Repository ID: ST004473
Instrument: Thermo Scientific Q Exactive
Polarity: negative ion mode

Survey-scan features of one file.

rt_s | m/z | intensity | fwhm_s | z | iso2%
1069 | 442.993 | 5.6e6 | 6 | 1 | -
1069 | 500.977 | 4.8e6 | 5 | 1 | -
1069 | 582.981 | 4.5e6 | 5 | 1 | 13
1069 | 590.968 | 4.2e6 | 6 | 1 | -
1069 | 664.984 | 3.6e6 | 7 | 1 | -
1069 | 524.996 | 2.5e6 | 6 | - | -
1070 | 320.997 | 4.7e7 | 6 | 1 | 7
1070 | 238.994 | 2.0e7 | 7 | 1 | 7
1070 | 418.974 | 5.8e6 | 5 | 1 | 16
1070 | 141.081 | 5.1e6 | 3 | - | -
1070 | 672.971 | 4.7e6 | 6 | 1 | -
1070 | 770.948 | 1.7e6 | 5 | 1 | -
1070 | 688.945 | 1.6e6 | 5 | - | -
1070 | 336.971 | 4.6e6 | 5 | - | -
1071 | 141.072 | 7.5e6 | 2 | - | -
1071 | 360.990 | 9.0e6 | 7 | 1 | 6
1071 | 508.964 | 3.0e6 | 7 | - | -
1071 | 140.954 | 4.3e6 | 3 | - | -
1071 | 78.959 | 1.6e6 | 1 | - | -
1071 | 458.967 | 1.6e6 | 5 | - | -
1072 | 156.991 | 7.7e7 | 8 | 1 | 7
1072 | 278.987 | 7.6e6 | 7 | 1 | 7
1072 | 140.952 | 3.3e6 | 2 | - | -
1072 | 426.961 | 2.9e6 | 6 | 1 | 9
1072 | 376.964 | 1.8e6 | 6 | 1 | -
1072 | 141.070 | 9.7e6 | 2 | - | -
1072 | 344.959 | 3.0e6 | 6 | 1 | 8
1072 | 179.038 | 8.2e6 | 3 | 1 | 5
1072 | 119.017 | 6.8e6 | 2 | 1 | 3
1074 | 262.955 | 3.2e6 | 7 | 1 | -
1074 | 246.981 | 7.2e6 | 7 | - | -
1075 | 146.966 | 2.2e6 | 3 | - | -
1075 | 286.974 | 1.8e6 | 6 | 1 | -
1076 | 204.971 | 2.2e6 | 5 | - | -
1076 | 126.905 | 1.7e6 | 3 | - | -
1077 | 96.970 | 2.0e7 | 6 | - | -
1077 | 94.981 | 5.0e6 | 6 | - | -
1077 | 78.959 | 2.9e6 | 6 | - | -
1077 | 145.098 | 4.6e6 | 3 | - | -
